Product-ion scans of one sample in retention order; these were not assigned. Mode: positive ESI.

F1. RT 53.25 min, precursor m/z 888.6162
282.9480 (20), 283.9666 (7), 606.6044 (13), 628.6556 (15), 703.6050 (48), 747.6516 (10), 806.5637 (100), 829.5277 (14), 830.5538 (8), 870.5171 (16)

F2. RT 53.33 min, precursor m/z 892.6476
385.0517 (12), 564.1626 (29), 651.5636 (17), 707.6104 (61), 709.5021 (98), 794.7917 (13), 805.4193 (15), 810.5510 (100), 833.3025 (75), 834.5411 (17)

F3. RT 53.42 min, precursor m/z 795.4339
124.9989 (2), 146.9812 (6), 184.0727 (100), 185.0763 (30), 186.0772 (22), 187.0809 (2), 264.2665 (3), 265.2714 (3), 590.5182 (1), 612.5017 (3)

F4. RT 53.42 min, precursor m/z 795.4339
184.1804 (18), 185.1830 (11), 185.9912 (10), 611.8352 (9), 612.6125 (10), 615.6946 (100), 616.3807 (9), 697.5668 (13), 736.5208 (38), 777.7260 (19)

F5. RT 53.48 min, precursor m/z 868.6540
564.6161 (13), 599.4629 (9), 683.5879 (17), 725.6332 (9), 727.5145 (100), 770.5112 (28), 796.6010 (10), 809.6608 (39), 843.1367 (10), 850.6925 (19)

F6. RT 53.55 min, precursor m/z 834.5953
183.9727 (100), 496.3995 (1), 627.6365 (3), 649.5135 (13), 650.4449 (1), 651.5546 (4), 736.5664 (2), 747.4626 (13), 774.6011 (3), 775.5979 (18)

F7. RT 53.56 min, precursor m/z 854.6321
428.9379 (37), 434.3947 (31), 621.4316 (42), 671.5134 (61), 691.5337 (39), 756.5874 (45), 783.7239 (26), 795.5452 (97), 819.3608 (40), 836.9073 (100)

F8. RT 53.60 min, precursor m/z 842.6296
655.6973 (12), 656.6134 (17), 657.6099 (100), 658.8661 (1), 701.5471 (28), 744.7467 (1), 783.6166 (4), 784.7323 (2), 824.0579 (1)

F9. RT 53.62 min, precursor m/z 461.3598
123.0198 (29), 141.1404 (42), 155.1645 (59), 247.2428 (46), 268.1968 (46), 271.0434 (28), 289.2292 (28), 303.2245 (100), 405.2814 (30), 443.4897 (91)

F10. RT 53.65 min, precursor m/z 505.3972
281.1987 (6), 283.2067 (7), 318.0408 (5), 416.0692 (12), 422.3869 (5), 445.1581 (7), 469.5059 (13), 487.5498 (12), 488.5089 (9), 505.4025 (100)

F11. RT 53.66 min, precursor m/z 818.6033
183.9980 (100), 184.9173 (1), 508.5636 (2), 633.7136 (2), 635.6310 (16), 677.6410 (9), 720.4673 (2), 759.5393 (99), 760.5929 (3), 800.9575 (2)

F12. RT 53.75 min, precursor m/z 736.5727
183.9999 (100), 185.0028 (30), 185.9801 (14), 497.4790 (1), 498.4403 (2)

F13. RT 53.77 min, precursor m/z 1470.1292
734.9333 (100), 735.6144 (72), 736.4661 (20), 737.5477 (4), 748.6812 (15), 749.6173 (10), 750.5979 (4), 917.6775 (6), 918.6671 (5), 1410.1042 (3)

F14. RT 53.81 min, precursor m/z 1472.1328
98.9839 (2), 124.9994 (4), 184.0728 (100), 185.0764 (22), 186.0771 (11), 187.0804 (1), 198.0882 (2), 735.5701 (2), 736.5733 (2), 737.5778 (1)

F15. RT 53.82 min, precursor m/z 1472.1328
734.6741 (13), 735.5933 (46), 736.7403 (100), 737.6796 (58), 738.6255 (5), 748.8334 (13), 749.7080 (26), 750.6051 (17), 919.7070 (16), 1422.1372 (4)

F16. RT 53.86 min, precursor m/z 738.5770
104.1068 (1), 124.9995 (3), 127.0036 (1), 184.0729 (100), 185.0765 (40), 186.0772 (43), 187.0805 (9), 188.0816 (2)

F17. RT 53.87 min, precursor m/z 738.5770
184.0801 (100), 185.0137 (21), 186.0464 (40), 186.9913 (13), 188.0471 (3), 264.1934 (2), 299.2042 (9), 376.3134 (7), 499.4962 (7), 532.5092 (5)

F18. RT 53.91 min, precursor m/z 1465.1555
731.6774 (85), 734.0591 (10), 734.6619 (77), 793.4370 (7), 917.7446 (100), 918.4670 (27), 1314.7242 (6), 1349.4463 (8), 1442.5151 (15), 1447.0934 (15)

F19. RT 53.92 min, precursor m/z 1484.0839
570.5065 (21), 734.7036 (76), 735.6346 (100), 736.7363 (72), 748.6482 (25), 749.6306 (24), 750.7070 (21), 753.7644 (48), 1113.5732 (16), 1466.2548 (9)

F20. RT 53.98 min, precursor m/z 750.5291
198.9391 (10), 364.2540 (100), 365.2854 (92), 366.3736 (72), 368.4097 (4), 385.3460 (5), 386.2662 (42), 387.0104 (4), 466.2500 (7), 732.5652 (34)

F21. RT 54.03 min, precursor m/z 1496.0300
364.2473 (21), 385.2707 (12), 607.6130 (8), 734.5594 (22), 735.6464 (23), 747.9999 (9), 748.6167 (100), 760.6489 (25), 761.6385 (29), 970.9263 (13)

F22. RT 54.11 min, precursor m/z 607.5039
137.1099 (8), 179.1886 (9), 195.0406 (7), 199.0566 (6), 221.2111 (5), 243.0981 (17), 279.2953 (100), 287.1797 (7), 291.2672 (6), 499.3743 (10)

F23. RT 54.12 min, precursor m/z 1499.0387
364.2834 (36), 731.6193 (39), 736.6753 (29), 748.5415 (44), 749.6124 (86), 750.5787 (100), 751.6172 (35), 762.7578 (35), 768.7365 (51), 951.7651 (34)

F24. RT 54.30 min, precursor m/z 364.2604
266.2383 (100), 267.2621 (15)

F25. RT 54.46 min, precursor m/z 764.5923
104.1068 (1), 124.9995 (4), 127.0038 (1), 184.0730 (100), 185.0766 (43), 186.0773 (46), 187.0806 (10), 188.0817 (2)

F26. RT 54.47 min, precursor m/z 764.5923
184.1148 (100), 185.0052 (42), 185.9586 (52), 186.9550 (17), 479.5347 (3), 499.3998 (4), 623.6460 (3), 627.6917 (3), 709.4609 (4), 746.6448 (2)

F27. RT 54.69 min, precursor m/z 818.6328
281.2884 (21), 305.6742 (100), 459.4276 (26), 633.7327 (94), 635.7079 (31), 677.5372 (74)

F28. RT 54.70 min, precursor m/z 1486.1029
490.1423 (4), 760.6974 (44), 761.6729 (100), 762.7963 (24), 1012.6711 (14), 1067.4307 (4), 1306.7612 (8), 1412.5758 (4), 1441.3706 (7), 1445.7520 (7)

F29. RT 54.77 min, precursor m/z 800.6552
91.1139 (5), 184.0726 (100), 185.0762 (18), 198.0881 (44), 268.2194 (4), 269.1471 (4), 396.8591 (4), 423.2415 (5), 492.3412 (5), 664.1993 (4)

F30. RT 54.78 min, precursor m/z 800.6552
184.1861 (2), 198.0205 (14), 498.1452 (2), 620.7042 (5), 676.6277 (14), 757.5179 (2), 764.9022 (3), 781.6865 (2), 782.7955 (100), 783.6194 (7)

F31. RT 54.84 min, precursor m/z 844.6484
324.1739 (42), 424.3745 (100), 659.9430 (46), 743.2186 (13)

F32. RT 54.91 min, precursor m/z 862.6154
183.9999 (100), 185.0718 (20), 186.1576 (4), 207.9132 (6), 552.5027 (3), 651.4210 (8), 655.6833 (18), 677.6008 (41), 764.7531 (9), 775.6578 (19)

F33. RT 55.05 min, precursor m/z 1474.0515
390.2847 (22), 505.4515 (8), 724.6530 (60), 749.7810 (19), 750.6667 (100), 751.5610 (20), 823.5988 (12), 882.6248 (11), 972.6422 (27), 1395.4594 (33)

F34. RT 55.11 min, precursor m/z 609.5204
197.1202 (18), 203.1145 (15), 269.2124 (21), 279.2383 (27), 281.1766 (37), 285.2534 (29), 305.2822 (95), 355.3318 (16), 535.3851 (25), 591.5475 (100)

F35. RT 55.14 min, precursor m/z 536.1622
149.0446 (64), 167.0551 (13), 221.0839 (14), 223.0631 (12), 281.0506 (87), 299.0612 (100), 341.0170 (11), 344.9759 (22), 359.0278 (16), 415.0357 (47)

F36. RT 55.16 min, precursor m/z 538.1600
149.0446 (100), 151.0412 (28), 281.0506 (64), 282.0509 (28), 283.0476 (71), 299.0610 (72), 300.0616 (34), 301.0582 (89), 346.9732 (37), 417.0335 (46)

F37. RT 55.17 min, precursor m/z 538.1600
281.1704 (14), 282.0621 (6), 282.9839 (11), 287.1006 (3), 299.1821 (2), 300.3366 (5), 505.1995 (76), 519.3663 (2), 521.1335 (100), 521.7606 (6)

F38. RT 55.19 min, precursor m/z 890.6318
623.4271 (12), 705.7095 (78), 706.3607 (19), 749.6359 (21), 767.8995 (19), 792.8851 (29), 808.6764 (100), 810.9237 (31), 872.1301 (12), 872.8329 (33)

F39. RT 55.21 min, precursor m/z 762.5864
184.0479 (100), 185.0225 (26), 186.0468 (17), 378.4167 (15), 480.4734 (12), 514.0225 (5), 718.3978 (16), 724.7045 (3), 744.3391 (5), 745.0853 (4)

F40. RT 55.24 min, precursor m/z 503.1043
149.0444 (100), 167.0548 (20), 221.0836 (19), 281.0501 (52), 299.0607 (61), 326.9640 (8), 341.0165 (12), 344.9752 (39), 359.0273 (16), 415.0350 (33)

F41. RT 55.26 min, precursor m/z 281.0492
265.0190 (12), 266.9985 (2), 281.0504 (100)

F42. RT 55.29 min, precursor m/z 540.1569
149.0444 (73), 151.0412 (55), 282.0506 (27), 283.0474 (91), 285.0447 (34), 299.0605 (31), 301.0578 (100), 302.0591 (34), 303.0550 (44), 419.0316 (68)

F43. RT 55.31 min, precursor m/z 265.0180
97.1327 (9), 109.0715 (5), 111.1444 (4), 149.1000 (6), 155.0066 (5), 163.1220 (12), 165.0168 (5), 195.0976 (4), 246.3093 (4), 247.2387 (100)

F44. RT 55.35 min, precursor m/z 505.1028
149.0444 (100), 151.0412 (24), 167.0549 (24), 281.0508 (26), 283.0470 (35), 299.0607 (34), 300.0609 (14), 301.0576 (33), 346.9736 (39), 417.0323 (25)

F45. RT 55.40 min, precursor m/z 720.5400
366.1492 (8), 380.2393 (24), 551.4207 (25), 561.5775 (19), 578.4774 (54), 579.6058 (100), 659.2600 (14), 675.5525 (76)

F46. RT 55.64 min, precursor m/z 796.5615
106.8536 (6), 184.0725 (100), 211.8442 (5), 299.2722 (4), 431.8080 (4), 608.0649 (4), 613.5195 (5), 651.5120 (17), 653.5403 (6), 655.5474 (22)

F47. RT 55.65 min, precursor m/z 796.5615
184.0940 (4), 343.3135 (2), 413.7779 (2), 613.5862 (3), 627.7881 (3), 653.4836 (34), 654.5634 (16), 655.5549 (100), 656.2408 (3), 753.9482 (4)

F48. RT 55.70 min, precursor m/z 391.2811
252.3035 (12), 293.3252 (100), 294.3337 (45), 335.0471 (32), 380.2738 (24)

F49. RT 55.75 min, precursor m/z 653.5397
157.0353 (11), 171.0231 (14), 183.0650 (11), 185.0375 (12), 268.2239 (11), 341.2807 (70), 342.2760 (100), 343.2879 (41), 368.2404 (15), 653.5485 (58)

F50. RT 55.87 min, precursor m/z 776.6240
183.9681 (100), 185.0291 (17), 185.9852 (13), 361.3434 (3), 416.2241 (10), 635.7566 (5), 652.7084 (3), 676.7289 (1), 748.3193 (2), 758.4829 (4)

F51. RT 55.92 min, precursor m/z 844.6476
585.5496 (11), 593.1666 (15), 635.6738 (11), 637.5099 (13), 703.6904 (100), 728.4058 (13), 752.5560 (9), 785.8187 (11), 802.3762 (9), 814.9042 (25)

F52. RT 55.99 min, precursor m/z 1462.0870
577.5437 (82), 603.5092 (100), 604.3553 (3), 718.5242 (68), 719.9302 (3), 744.5378 (90), 745.3829 (2), 851.5596 (1), 884.7122 (1), 1411.6083 (2)

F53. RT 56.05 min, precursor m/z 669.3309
327.2311 (75), 328.2097 (55), 329.0920 (26), 417.0756 (9), 626.0585 (100)

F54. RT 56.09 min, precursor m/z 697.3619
311.1563 (35), 441.5025 (30), 507.1900 (28), 522.5583 (42), 599.5778 (100), 604.6385 (35), 637.3914 (26), 651.4625 (48), 661.6252 (39), 679.9583 (43)

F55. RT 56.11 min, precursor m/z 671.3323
277.2977 (6), 278.3452 (3), 295.2608 (56), 297.3030 (30), 340.0735 (11), 340.9567 (5), 341.9818 (17), 652.5292 (3), 653.3055 (12), 654.3209 (100)

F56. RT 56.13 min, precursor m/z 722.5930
183.9763 (100), 185.0933 (23), 186.0830 (10), 483.4313 (2), 704.3372 (2)

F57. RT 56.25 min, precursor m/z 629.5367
203.1735 (3), 204.1453 (3), 269.2089 (4), 270.2265 (5), 271.2870 (3), 341.3391 (51), 342.3131 (100), 343.2972 (60), 344.3515 (2), 397.4103 (2)

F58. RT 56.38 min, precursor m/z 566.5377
92.8612 (27), 160.0174 (27), 262.2538 (76), 263.2543 (100), 264.2571 (37), 282.0945 (26), 349.7077 (24), 375.1162 (24), 450.7229 (22), 495.3243 (21)

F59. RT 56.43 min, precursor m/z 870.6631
307.0960 (20), 314.3241 (15), 405.6593 (28), 491.0224 (19), 658.5234 (17), 769.5193 (35), 782.3392 (14), 811.5586 (100), 825.7723 (22), 853.2623 (29)

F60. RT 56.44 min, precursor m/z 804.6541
308.9680 (14), 374.1646 (6), 415.1931 (9), 571.1337 (7), 588.3210 (4), 612.5802 (5), 624.5449 (100), 626.5468 (9), 642.5817 (37), 786.9646 (7)

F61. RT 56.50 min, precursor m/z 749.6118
98.9839 (1), 104.1068 (2), 124.9995 (7), 126.0027 (1), 127.0035 (1), 184.0728 (100), 185.0764 (30), 186.0771 (19), 187.0805 (2)

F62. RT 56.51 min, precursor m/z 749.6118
166.9476 (1), 184.0090 (100), 185.0046 (24), 186.0427 (17), 187.0422 (2), 341.2900 (2), 510.5460 (3), 650.9585 (3), 651.6545 (10), 706.7292 (3)

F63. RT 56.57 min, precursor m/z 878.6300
311.1722 (17), 693.3739 (13), 695.4536 (40), 735.7151 (14), 737.4586 (54), 755.6799 (19), 766.6820 (25), 818.6787 (31), 834.1798 (14), 835.4885 (100)

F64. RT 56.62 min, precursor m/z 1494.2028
746.6580 (93), 747.6281 (100), 748.6228 (23), 760.6462 (14), 761.6346 (16), 762.6019 (4), 929.6810 (7), 930.6777 (9), 1434.2450 (4), 1435.1295 (2)

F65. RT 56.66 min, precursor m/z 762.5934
183.9825 (100), 184.9244 (8), 185.9276 (5), 459.2247 (3), 524.4012 (3), 582.6062 (3), 600.6807 (2), 664.6359 (2), 678.2745 (2), 707.1278 (2)

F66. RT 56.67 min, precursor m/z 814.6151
120.9658 (4), 124.9994 (3), 164.0077 (5), 184.0728 (100), 185.0764 (22), 186.0771 (8), 207.9971 (2), 651.5325 (4), 673.5143 (13), 771.4911 (1)

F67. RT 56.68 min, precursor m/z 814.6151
183.9623 (38), 185.0567 (10), 186.0140 (2), 530.2512 (2), 629.6641 (9), 673.5585 (81), 691.5568 (5), 716.6842 (9), 771.5161 (100), 796.6656 (4)

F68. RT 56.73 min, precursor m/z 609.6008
225.0471 (4), 281.3492 (4), 355.1563 (16), 356.9929 (4), 423.4857 (27), 519.6006 (4), 537.5432 (22), 551.5598 (100), 591.5636 (13), 609.6056 (45)

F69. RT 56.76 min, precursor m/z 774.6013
184.0812 (19), 386.2957 (12), 390.3310 (3), 509.2739 (11), 563.5060 (2), 611.6556 (2), 633.6304 (15), 651.6990 (4), 731.6670 (100), 757.8604 (3)

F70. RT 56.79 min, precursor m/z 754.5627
364.2182 (84), 365.1933 (100), 366.1696 (28), 389.2633 (33), 390.3027 (45), 391.2417 (19), 469.3222 (33), 497.3712 (37), 735.5846 (52), 736.6259 (32)

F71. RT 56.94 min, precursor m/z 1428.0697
364.3437 (18), 389.2614 (13), 512.5346 (5), 535.5813 (10), 611.5947 (5), 676.5393 (18), 752.6371 (100), 898.7860 (9), 974.9193 (13), 1410.2457 (3)

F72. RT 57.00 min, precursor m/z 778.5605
385.2084 (38), 386.3006 (41), 387.3289 (21), 390.4056 (14), 392.3146 (43), 393.3399 (100), 394.2885 (57), 497.2860 (13), 637.6327 (8), 760.6525 (91)

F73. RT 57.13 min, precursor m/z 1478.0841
385.3718 (12), 392.2177 (11), 485.3790 (9), 702.6265 (11), 716.3811 (10), 776.6376 (100), 998.9882 (8), 1151.9232 (6), 1302.6631 (5), 1367.2638 (6)

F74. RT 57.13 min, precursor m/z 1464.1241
562.0009 (4), 586.8148 (4), 886.7671 (100), 887.7288 (30), 1155.7433 (5), 1236.4471 (5), 1284.5033 (4), 1412.0181 (9)

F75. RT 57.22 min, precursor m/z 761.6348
183.9945 (100), 185.0134 (26), 186.0718 (4), 293.1897 (1), 295.7473 (2), 524.3134 (1), 743.8296 (21)

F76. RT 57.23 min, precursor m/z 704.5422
313.2728 (41), 314.2762 (56), 315.2791 (31), 339.2886 (60), 340.2919 (100), 341.2945 (62), 364.2597 (11), 365.2635 (15), 366.2661 (9), 391.2786 (10)

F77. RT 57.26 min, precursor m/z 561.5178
133.0352 (40), 207.1604 (34), 219.0087 (59), 279.2418 (74), 323.2570 (100)

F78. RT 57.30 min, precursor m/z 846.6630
318.3020 (7), 389.2166 (6), 462.3351 (5), 553.5264 (12), 572.2593 (30), 661.8328 (100), 705.6847 (72), 787.8444 (28), 788.5447 (59), 828.9510 (12)

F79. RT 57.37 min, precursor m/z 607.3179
223.0512 (12), 224.0544 (10), 279.1135 (46), 280.1167 (56), 281.1194 (33), 297.1242 (8), 298.1264 (12), 336.1790 (7), 495.1924 (7), 607.3198 (100)

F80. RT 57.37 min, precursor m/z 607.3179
272.1546 (30), 279.0430 (26), 280.0561 (31), 281.0526 (23), 335.1339 (40), 336.1390 (65), 337.1461 (57), 495.2581 (39), 550.2965 (23), 551.2559 (100)

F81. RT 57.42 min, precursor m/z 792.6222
124.9994 (3), 127.0035 (1), 164.0076 (2), 184.0727 (100), 185.0764 (43), 186.0771 (43), 187.0804 (9), 188.0815 (1), 629.5451 (1), 651.5291 (2)

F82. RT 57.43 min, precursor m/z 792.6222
184.0000 (100), 185.0523 (48), 186.0432 (34), 187.0698 (10), 527.5294 (3), 570.7007 (2), 651.6658 (50), 669.7299 (5), 749.6351 (28), 774.9952 (3)

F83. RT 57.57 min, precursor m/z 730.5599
95.0852 (5), 97.1009 (5), 292.2982 (5), 293.3016 (9), 339.2880 (59), 340.2915 (100), 341.2940 (62), 390.2753 (8), 391.2780 (14), 392.2823 (10)

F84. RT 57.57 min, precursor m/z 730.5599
292.2929 (1), 339.2457 (12), 340.2581 (21), 341.2899 (14), 390.2650 (67), 391.2709 (100), 392.2489 (59), 589.5529 (11), 711.6583 (2), 712.5797 (23)

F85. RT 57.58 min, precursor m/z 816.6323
183.9923 (100), 185.0649 (25), 186.1620 (9), 367.2128 (3), 506.3069 (3), 532.3959 (3), 675.5977 (22), 693.4967 (5), 757.6523 (3), 773.4984 (32)

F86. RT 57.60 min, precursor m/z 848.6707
377.3000 (36), 504.9862 (19), 540.4219 (71), 596.2787 (20), 641.6207 (74), 789.4125 (100), 795.9147 (18)

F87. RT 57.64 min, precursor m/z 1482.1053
391.2608 (50), 392.2599 (60), 393.3784 (36), 728.7735 (73), 729.6356 (64), 730.5579 (52), 752.5938 (94), 753.6534 (91), 754.6257 (100), 1002.6442 (40)

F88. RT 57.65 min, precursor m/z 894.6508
146.9810 (3), 147.1910 (3), 184.0735 (3), 292.1294 (18), 410.1040 (2), 603.5305 (7), 629.5411 (2), 711.4448 (100), 712.4475 (12), 751.4886 (2)

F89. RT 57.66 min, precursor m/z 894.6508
292.1014 (25), 535.6918 (19), 608.3573 (8), 629.5594 (15), 711.5195 (100), 751.3735 (15), 803.7908 (29), 835.6445 (92), 836.4857 (72), 847.4954 (13)

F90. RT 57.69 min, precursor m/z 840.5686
184.0763 (47), 185.0024 (16), 235.0446 (6), 525.6086 (6), 556.6058 (6), 574.2882 (5), 655.5979 (100), 657.4648 (8), 742.7454 (29), 781.7441 (5)

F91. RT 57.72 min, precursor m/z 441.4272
109.3003 (23), 259.3986 (6), 311.4162 (10), 369.3932 (5), 423.4769 (100)

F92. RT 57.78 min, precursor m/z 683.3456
185.1499 (17), 203.2426 (18), 291.2514 (20), 309.3265 (100), 311.3888 (19), 399.3476 (26), 585.6760 (22), 664.8371 (40), 665.8679 (24), 666.5086 (57)

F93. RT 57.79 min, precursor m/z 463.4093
97.1005 (5), 105.9827 (4), 176.9918 (14), 178.0363 (4), 198.2190 (4), 230.2493 (5), 277.8412 (3), 292.9369 (4), 347.3659 (4), 463.4103 (100)

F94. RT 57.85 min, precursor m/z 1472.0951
361.2675 (8), 392.3177 (24), 579.4944 (100), 611.5461 (7), 719.9781 (4), 720.6289 (18), 752.6292 (95), 822.3286 (5), 970.8391 (14), 1309.9397 (5)

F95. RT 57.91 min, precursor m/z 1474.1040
392.4343 (26), 393.4574 (35), 579.7358 (53), 580.5781 (100), 581.6238 (85), 720.8161 (32), 753.7318 (87), 754.7110 (36), 970.9000 (35), 1405.9427 (29)

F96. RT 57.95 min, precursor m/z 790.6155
184.0468 (100), 185.0056 (28), 186.0446 (7), 406.4379 (7), 526.4814 (2), 573.4792 (1), 605.6958 (37), 649.6494 (4), 747.5773 (4), 772.6611 (2)

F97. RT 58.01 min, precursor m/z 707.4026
184.0846 (3), 321.9721 (31), 333.3240 (23), 350.0768 (1), 351.3114 (100), 371.0014 (2), 565.7399 (3), 609.5612 (2), 688.6077 (2), 690.2421 (67)

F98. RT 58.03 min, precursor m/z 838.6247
183.9983 (100), 184.8820 (2), 290.0920 (3), 526.3743 (5), 534.8821 (2), 544.3652 (2), 552.6782 (4), 676.8762 (5), 778.2462 (2), 779.7343 (5)

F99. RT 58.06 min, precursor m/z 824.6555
124.9993 (4), 184.0727 (100), 185.0763 (14), 186.0769 (6), 252.2675 (14), 264.2676 (64), 278.2832 (4), 282.2778 (4), 398.3984 (3), 644.6347 (6)

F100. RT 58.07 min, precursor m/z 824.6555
183.9700 (2), 632.6766 (6), 642.5276 (2), 644.7487 (100), 646.7814 (13), 655.6254 (3), 662.7456 (57), 663.6483 (2), 710.7915 (2), 806.8516 (2)

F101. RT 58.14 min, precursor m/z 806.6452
95.0854 (5), 109.1010 (4), 121.1010 (3), 184.0729 (33), 250.2523 (13), 252.2680 (18), 262.2526 (72), 264.2680 (100), 280.2628 (7), 282.2785 (10)

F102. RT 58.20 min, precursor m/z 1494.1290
605.6161 (75), 606.5929 (100), 607.5794 (39), 608.1800 (1), 746.5966 (44), 747.6219 (60), 748.6015 (29)

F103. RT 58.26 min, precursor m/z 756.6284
364.2680 (8), 365.2404 (9), 391.2290 (25), 392.2984 (12), 594.6809 (8), 614.7956 (21), 615.5856 (100), 616.2551 (7), 697.5537 (57), 738.7103 (39)

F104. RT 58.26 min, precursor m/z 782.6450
95.0853 (3), 124.9992 (4), 146.9815 (4), 184.0726 (100), 250.2521 (5), 251.2549 (3), 262.2521 (24), 263.2553 (23), 264.2569 (6), 281.2658 (2)

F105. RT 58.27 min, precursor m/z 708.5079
440.2056 (3), 495.2638 (24), 496.2671 (50), 551.3268 (29), 552.3298 (100), 607.3885 (13), 608.3918 (74), 663.4468 (1), 664.4550 (21), 696.0311 (1)

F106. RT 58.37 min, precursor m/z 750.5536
364.2117 (3), 365.1894 (2), 390.3414 (3), 606.5563 (23), 607.5911 (30), 608.5690 (100), 609.5627 (41), 663.4595 (4), 707.6461 (4), 732.6965 (2)

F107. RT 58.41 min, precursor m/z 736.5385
159.1048 (47), 267.2653 (39), 280.3044 (37), 290.1562 (63), 295.1466 (26), 427.3638 (68), 510.3749 (45), 679.7213 (34), 718.7510 (74), 721.0298 (100)

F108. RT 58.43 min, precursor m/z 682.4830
161.1899 (16), 213.1499 (23), 253.2323 (36), 341.3450 (100), 357.3043 (18), 371.2876 (18), 482.2874 (48), 548.5873 (15), 622.6672 (45), 664.9207 (16)

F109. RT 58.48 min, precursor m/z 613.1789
149.0445 (100), 221.0837 (73), 222.0840 (53), 285.0087 (86), 286.0091 (95), 287.0058 (98), 288.0060 (54), 356.0695 (87), 357.0664 (95), 358.0666 (98)

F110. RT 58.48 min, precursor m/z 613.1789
224.8556 (3), 285.2044 (11), 289.3567 (2), 331.9937 (10), 355.2165 (9), 357.2746 (12), 371.0775 (7), 594.7270 (19), 595.7056 (100), 596.8726 (5)

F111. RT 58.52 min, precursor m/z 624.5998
295.1737 (5), 443.2426 (4), 548.7109 (11), 551.5408 (19), 564.7449 (7), 566.6567 (100), 568.5546 (7), 605.0269 (5), 606.5019 (13), 607.5714 (20)

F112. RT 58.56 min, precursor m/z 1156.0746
529.5071 (25), 530.4669 (9), 578.0951 (8), 588.5757 (62), 589.6116 (100), 590.7106 (53), 927.8875 (11), 1123.9431 (11), 1137.6610 (10), 1138.8942 (17)

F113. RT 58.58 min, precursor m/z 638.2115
175.0059 (6), 309.2676 (8), 526.2856 (14), 563.4614 (17), 581.2647 (12), 582.2944 (100), 595.6292 (6), 601.6381 (8), 619.5358 (10), 620.8661 (19)

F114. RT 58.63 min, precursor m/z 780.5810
389.2617 (25), 390.2267 (100), 391.3418 (34), 392.2588 (55), 393.2581 (75), 394.2576 (45), 600.5829 (62), 618.5677 (44), 639.6696 (33), 762.5687 (63)

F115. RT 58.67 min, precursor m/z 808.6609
124.9995 (2), 184.0725 (100), 185.0765 (12), 186.0768 (8), 252.2666 (2), 264.2676 (21), 390.1183 (2), 412.0347 (2), 456.2632 (2), 733.9335 (2)

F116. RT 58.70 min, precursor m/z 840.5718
184.0943 (100), 464.2230 (9), 506.2457 (9), 556.2072 (28), 557.2803 (10), 572.2625 (14), 655.7002 (40), 657.7919 (16), 660.7280 (25), 763.7382 (13)

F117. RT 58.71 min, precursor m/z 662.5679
248.1389 (4), 380.4616 (3), 474.2733 (4), 537.3192 (5), 541.4424 (3), 551.4442 (12), 606.2462 (9), 607.4274 (100), 644.6116 (10), 647.2012 (3)

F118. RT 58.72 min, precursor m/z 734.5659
183.9782 (100), 294.3238 (5), 465.3537 (5), 466.2228 (3), 477.3810 (2), 551.6509 (2), 593.6951 (2), 614.7874 (2), 635.5542 (4), 636.5890 (10)

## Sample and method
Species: Mus musculus
MS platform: LTQ Orbitrap Velos
Sample: material: brain cortex; strain: C57BL/6J; method: LC-MS/MS lipidomics, positive mode, C18 150 mm; time: 4 days; treatment: mock (PBS); extract: MPLEx chloroform/methanol, lipid phase
Project: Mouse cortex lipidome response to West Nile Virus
